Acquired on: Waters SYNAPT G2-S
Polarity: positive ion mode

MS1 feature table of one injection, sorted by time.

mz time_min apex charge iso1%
174.082 9.73 4.7e2 - -
285.203 9.73 4.3e2 - -
257.956 9.73 4.0e2 - -
358.746 9.73 3.9e2 - -
252.875 9.73 3.9e2 - -
305.155 9.73 3.6e2 - -
489.192 9.73 3.3e2 - -
559.378 9.73 3.2e2 - -
121.040 9.73 3.0e2 - -
329.192 9.73 2.7e2 - -
108.081 9.73 2.6e2 - -
282.221 9.79 1.3e3 - -
284.295 9.79 7.6e2 - -
316.760 9.79 6.4e2 - -
368.775 9.79 5.4e2 - -
384.749 9.79 5.4e2 - -
136.022 9.79 4.4e2 - -
124.965 9.79 4.3e2 - -
336.837 9.79 4.3e2 - -
401.145 9.79 4.2e2 - -
167.080 9.79 3.9e2 - -
180.113 9.79 3.5e2 - -
195.123 9.79 3.1e2 - -
172.153 9.79 3.0e2 - -
361.235 9.79 2.7e2 - -
148.112 9.87 2.5e3 1 15
215.125 9.87 2.2e3 - -
361.146 9.87 1.4e3 - -
353.265 9.87 8.9e2 - -
261.131 9.87 8.8e2 - -
284.822 9.87 7.2e2 - -
301.162 9.87 6.7e2 - -
144.081 9.87 6.1e2 - -
218.109 9.87 5.4e2 - -
153.114 9.87 3.1e2 - -
259.093 9.87 2.9e2 - -
199.095 9.87 2.8e2 - -
235.131 9.87 2.4e2 - -
201.073 9.93 9.9e2 - -
250.178 9.93 8.1e2 - -
268.850 9.93 6.4e2 - -
339.249 9.93 5.4e2 - -
231.120 9.93 4.8e2 - -
504.750 9.93 4.6e2 - -
141.067 9.93 4.0e2 - -
247.168 9.93 3.9e2 - -
193.133 9.93 3.5e2 - -
206.876 9.93 3.3e2 - -
163.123 9.93 2.8e2 - -
152.081 9.93 2.8e2 - -
299.108 9.93 2.6e2 - -
150.091 9.93 2.5e2 - -
199.180 10.01 1.1e3 - -
220.111 10.01 6.2e2 - -
316.763 10.01 6.1e2 - -
226.159 10.01 6.1e2 - -
166.134 10.01 4.4e2 - -
368.869 10.01 4.1e2 - -
234.893 10.01 3.9e2 - -
222.849 10.01 3.5e2 - -
402.357 10.01 3.3e2 - -
175.098 10.01 3.0e2 - -
414.214 10.01 2.7e2 - -
213.146 10.07 8.1e2 - -
176.118 10.07 7.4e2 - -
332.330 10.07 6.6e2 - -
343.074 10.07 6.4e2 - -
449.198 10.07 4.9e2 - -
546.820 10.07 4.7e2 - -
149.083 10.07 4.6e2 - -
231.124 10.07 3.9e2 - -
593.217 10.07 3.3e2 - -
155.154 10.07 3.0e2 - -
505.165 10.07 2.3e2 - -
166.084 10.12 2.8e3 1 8
279.093 10.12 2.3e3 - -
182.058 10.12 2.2e3 - -
311.126 10.12 2.0e3 - -
327.100 10.12 1.7e3 - -
301.075 10.12 1.6e3 - -
377.207 10.12 1.2e3 - -
174.128 10.12 1.0e3 - -
343.131 10.12 8.3e2 - -
140.069 10.12 4.4e2 - -
182.077 10.12 4.3e2 - -
359.103 10.12 4.2e2 - -
310.200 10.12 4.1e2 - -
262.114 10.12 3.7e2 - -
445.167 10.12 3.7e2 - -
190.134 10.12 3.7e2 - -
178.097 10.12 2.7e2 - -
189.050 10.12 2.0e2 - -
202.133 10.12 1.9e2 - -
206.128 10.12 1.9e2 - -
173.079 10.20 3.5e3 - -
122.097 10.20 1.0e3 - -
289.124 10.20 7.0e2 - -
171.100 10.26 1.5e3 - -
315.177 10.26 8.1e2 - -
274.872 10.26 6.2e2 - -
430.914 10.26 6.0e2 - -
350.258 10.26 4.3e2 - -
333.154 10.26 4.3e2 - -
133.077 10.26 3.2e2 - -
277.105 10.26 3.1e2 - -
190.110 10.26 2.8e2 - -
383.313 10.34 2.5e3 - -
336.834 10.34 3.6e2 - -
134.097 10.34 2.3e2 - -
579.261 10.34 1.7e2 - -
273.094 10.40 2.0e3 - -
227.126 10.40 4.2e2 - -
152.022 10.40 3.9e2 - -
285.129 10.40 3.8e2 - -
787.581 10.40 3.4e2 - -
401.139 10.40 3.0e2 - -
126.067 10.40 2.8e2 - -
130.086 10.40 1.8e2 - -
245.099 10.47 9.7e2 - -
271.188 10.47 6.8e2 - -
376.218 10.47 4.6e2 - -
151.123 10.47 4.4e2 - -
114.894 10.47 3.8e2 - -
141.103 10.47 2.6e2 - -
352.897 10.47 2.2e2 - -
230.142 10.53 7.5e2 - -
224.029 10.53 7.4e2 - -
284.296 10.53 3.7e2 - -
368.780 10.53 3.2e2 - -
166.134 10.53 2.9e2 - -
559.091 10.53 2.3e2 - -
182.191 10.53 2.3e2 - -
498.899 10.53 2.2e2 - -
725.294 10.53 2.1e2 - -
120.081 10.53 2.0e2 - -
236.998 10.53 2.0e2 - -
178.136 10.53 1.9e2 - -
378.122 10.53 1.8e2 - -
217.105 10.59 3.7e3 - -
317.120 10.59 2.3e3 1 20
524.359 10.59 1.3e3 - -
430.238 10.59 1.1e3 - -
271.152 10.59 6.5e2 - -
557.094 10.59 4.9e2 - -
103.076 10.59 4.5e2 - -
598.840 10.59 3.7e2 - -
301.138 10.59 3.5e2 - -
514.874 10.59 3.5e2 - -
221.163 10.59 3.0e2 - -
681.273 10.59 2.3e2 - -
149.071 10.59 1.6e2 - -
393.297 10.67 2.0e3 - -
333.094 10.67 1.1e3 - -
207.110 10.67 7.2e2 - -
421.149 10.67 5.1e2 - -
187.095 10.67 4.3e2 - -
138.092 10.67 3.2e2 - -
406.175 10.67 2.6e2 - -
444.244 10.67 2.6e2 - -
382.315 10.72 5.9e2 - -
259.115 10.72 4.1e2 - -
294.939 10.72 2.8e2 - -
210.085 10.72 1.9e2 - -
256.264 10.72 1.8e2 - -
229.141 10.80 3.5e3 - -
229.068 10.80 5.3e2 - -
381.112 10.80 4.5e2 - -
139.098 10.80 4.4e2 - -
280.096 10.80 4.1e2 - -
305.154 10.80 3.4e2 - -
124.076 10.80 2.3e2 - -
761.566 10.80 2.2e2 - -
606.782 10.80 2.1e2 - -
137.071 10.86 5.8e2 - -
165.049 10.86 2.9e2 - -
181.096 10.86 2.9e2 - -
509.200 10.86 2.5e2 - -
366.139 10.86 2.4e2 - -
385.292 10.86 2.1e2 - -
639.217 10.94 1.7e3 - -
338.340 10.94 9.3e2 - -
194.129 10.94 3.9e2 - -
155.156 10.94 3.6e2 - -
650.848 10.94 3.0e2 - -
273.110 10.94 2.1e2 - -
218.126 10.94 1.6e2 - -
457.271 11.00 2.8e3 1 24
303.104 11.00 4.8e2 - -
577.242 11.00 2.9e2 - -
239.086 11.00 2.7e2 - -
441.296 11.05 2.1e3 1 20
582.402 11.05 1.4e3 - -
233.078 11.05 8.6e2 - -
514.877 11.05 4.9e2 - -
155.119 11.05 2.2e2 - -
257.136 11.13 9.5e2 - -
420.883 11.13 3.4e2 - -
259.118 11.13 3.3e2 - -
468.804 11.13 3.1e2 - -
818.772 11.13 2.7e2 - -
520.820 11.13 2.3e2 - -
168.139 11.13 2.3e2 - -
164.106 11.13 2.3e2 - -
161.108 11.19 4.3e2 - -
396.871 11.19 3.1e2 - -
386.842 11.19 2.7e2 - -
199.096 11.19 2.6e2 - -
445.165 11.19 2.6e2 - -
181.133 11.19 1.7e2 - -
303.143 11.19 1.7e2 - -
111.092 11.27 9.3e2 - -
139.123 11.27 6.8e2 - -
666.825 11.27 4.0e2 - -
151.087 11.27 3.2e2 - -
167.083 11.27 2.3e2 - -
273.167 11.32 1.9e3 1 19
163.098 11.32 6.5e2 - -
213.148 11.32 6.4e2 - -
682.790 11.32 6.0e2 - -
207.112 11.32 4.5e2 - -
157.086 11.32 2.9e2 - -
160.098 11.32 2.7e2 - -
113.071 11.32 2.1e2 - -
379.903 11.32 1.8e2 - -
766.760 11.40 4.0e2 - -
177.112 11.40 3.4e2 - -
283.225 11.40 3.3e2 - -
174.103 11.40 3.2e2 - -
164.144 11.40 3.2e2 - -
637.243 11.40 3.0e2 - -
505.165 11.40 2.6e2 - -
104.071 11.40 2.4e2 - -
834.727 11.40 2.0e2 - -
336.130 11.40 2.0e2 - -
192.150 11.40 1.8e2 - -
663.451 11.46 1.8e3 - -
164.118 11.46 6.2e2 - -
514.870 11.46 3.8e2 - -
533.216 11.46 3.1e2 - -
143.960 11.46 2.1e2 - -
368.424 11.46 2.1e2 - -
378.121 11.46 1.9e2 - -
326.885 11.52 7.6e2 - -
546.819 11.52 4.3e2 - -
430.387 11.52 3.3e2 - -
356.193 11.52 2.7e2 - -
373.219 11.52 2.0e2 - -
333.334 11.52 1.7e2 - -
352.103 11.52 1.7e2 - -
216.129 11.60 5.3e2 - -
165.102 11.60 3.8e2 - -
305.156 11.60 3.1e2 - -
153.068 11.60 2.3e2 - -
172.112 11.60 2.3e2 - -
331.208 11.65 5.7e2 - -
354.284 11.65 5.1e2 - -
130.065 11.65 4.2e2 - -
426.825 11.65 3.1e2 - -
181.111 11.65 2.8e2 - -
401.141 11.65 2.8e2 - -
551.208 11.65 2.7e2 - -
121.077 11.65 2.6e2 - -
604.780 11.65 2.0e2 - -
485.301 11.73 8.9e2 - -
494.807 11.73 3.9e2 - -
414.214 11.73 3.8e2 - -
327.228 11.73 3.1e2 - -
190.109 11.73 2.8e2 - -
480.834 11.73 2.7e2 - -
315.178 11.79 6.8e2 - -
381.108 11.79 5.6e2 - -
277.103 11.79 3.1e2 - -
396.868 11.79 2.9e2 - -
118.066 11.79 2.8e2 - -
174.105 11.79 2.7e2 - -
287.146 11.79 2.4e2 - -
566.887 11.79 2.1e2 - -
231.143 11.79 2.0e2 - -
420.885 11.79 1.5e2 - -
363.105 11.79 1.5e2 - -
175.133 11.87 5.6e2 - -
342.857 11.87 4.1e2 - -
297.238 11.87 3.6e2 - -
216.123 11.87 2.9e2 - -
383.125 11.87 2.7e2 - -
165.049 11.87 2.7e2 - -
350.253 11.87 2.5e2 - -
718.846 11.87 2.4e2 - -
125.108 11.92 2.0e3 - -
245.136 11.92 4.7e2 - -
834.742 11.92 3.5e2 - -
243.929 11.92 2.2e2 - -
120.082 11.92 2.2e2 - -
177.103 11.92 2.0e2 - -
332.333 11.98 6.2e2 - -
259.115 11.98 4.8e2 - -
207.110 11.98 3.5e2 - -
266.842 11.98 3.0e2 - -
327.381 11.98 3.0e2 - -
221.163 11.98 2.2e2 - -
672.764 11.98 2.2e2 - -
178.099 11.98 2.0e2 - -
294.940 11.98 1.9e2 - -
135.092 12.06 5.8e2 - -
280.097 12.06 5.1e2 - -
614.803 12.06 4.3e2 - -
313.233 12.06 3.8e2 - -
150.977 12.06 3.4e2 - -
329.193 12.06 3.2e2 - -
396.874 12.06 3.2e2 - -
505.167 12.06 2.9e2 - -
274.170 12.06 2.7e2 - -
366.137 12.06 2.1e2 - -
779.149 12.12 9.4e2 1 69
758.215 12.12 5.7e2 1 52
333.152 12.12 4.9e2 - -
250.868 12.12 4.7e2 - -
144.081 12.12 4.7e2 - -
318.123 12.12 4.6e2 - -
163.122 12.12 4.0e2 - -
232.169 12.12 3.2e2 - -
400.216 12.12 3.1e2 - -
127.087 12.12 2.9e2 - -
121.040 12.12 2.5e2 - -
612.182 12.12 2.3e2 - -
126.111 12.12 2.1e2 - -
286.951 12.12 2.0e2 - -
509.198 12.12 2.0e2 - -
108.082 12.20 4.1e2 - -
157.084 12.20 3.6e2 - -
285.131 12.20 3.5e2 - -
290.846 12.20 3.0e2 - -
533.218 12.20 2.5e2 - -
251.124 12.20 2.0e2 - -
688.736 12.20 1.7e2 - -
310.914 12.25 8.1e2 - -
426.820 12.25 4.0e2 - -
593.220 12.25 2.9e2 - -
189.052 12.25 2.7e2 - -
126.067 12.25 1.9e2 - -
124.076 12.33 3.0e2 - -
132.080 12.33 2.9e2 - -
489.196 12.33 2.6e2 - -
182.128 12.33 2.2e2 - -
187.144 12.33 2.2e2 - -
116.053 12.33 2.0e2 - -
559.090 12.33 1.9e2 - -
179.064 12.39 1.2e3 - -
150.128 12.39 4.2e2 - -
261.074 12.39 2.7e2 - -
685.197 12.39 2.0e2 - -
352.900 12.39 1.9e2 - -
236.169 12.44 5.5e2 - -
133.064 12.44 4.0e2 - -
179.117 12.44 3.9e2 - -
153.103 12.44 3.8e2 - -
412.845 12.44 3.7e2 - -
705.502 12.44 2.6e2 - -
167.118 12.52 4.1e2 - -
698.770 12.52 3.4e2 - -
441.107 12.52 3.3e2 - -
194.130 12.52 3.1e2 - -
274.097 12.52 2.9e2 - -
414.268 12.52 2.2e2 - -
181.134 12.52 2.2e2 - -
377.120 12.58 1.2e3 - -
373.120 12.58 8.7e2 - -
371.125 12.58 4.2e2 - -
231.120 12.58 4.0e2 - -
335.125 12.58 3.9e2 - -
152.082 12.58 3.9e2 - -
174.103 12.58 3.0e2 - -
400.820 12.58 2.7e2 - -
377.206 12.58 2.5e2 - -
355.153 12.58 2.5e2 - -
373.223 12.58 2.5e2 - -
133.088 12.58 2.4e2 - -
498.899 12.58 2.2e2 - -
444.243 12.58 2.1e2 - -
787.580 12.58 2.0e2 - -
457.082 12.58 1.7e2 - -
175.124 12.58 1.7e2 - -
137.108 12.66 8.7e2 - -
354.285 12.66 7.9e2 - -
152.119 12.66 6.8e2 - -
389.093 12.66 6.3e2 - -
165.139 12.66 3.7e2 - -
802.795 12.66 3.4e2 - -
165.048 12.66 3.4e2 - -
301.140 12.66 3.2e2 - -
202.132 12.66 2.5e2 - -
172.153 12.66 2.3e2 - -
239.150 12.66 1.4e2 - -
421.145 12.72 7.5e2 - -
326.379 12.72 6.6e2 - -
180.113 12.72 4.2e2 - -
329.230 12.72 3.4e2 - -
229.104 12.72 3.0e2 - -
414.216 12.72 2.7e2 - -
216.836 12.72 2.1e2 - -
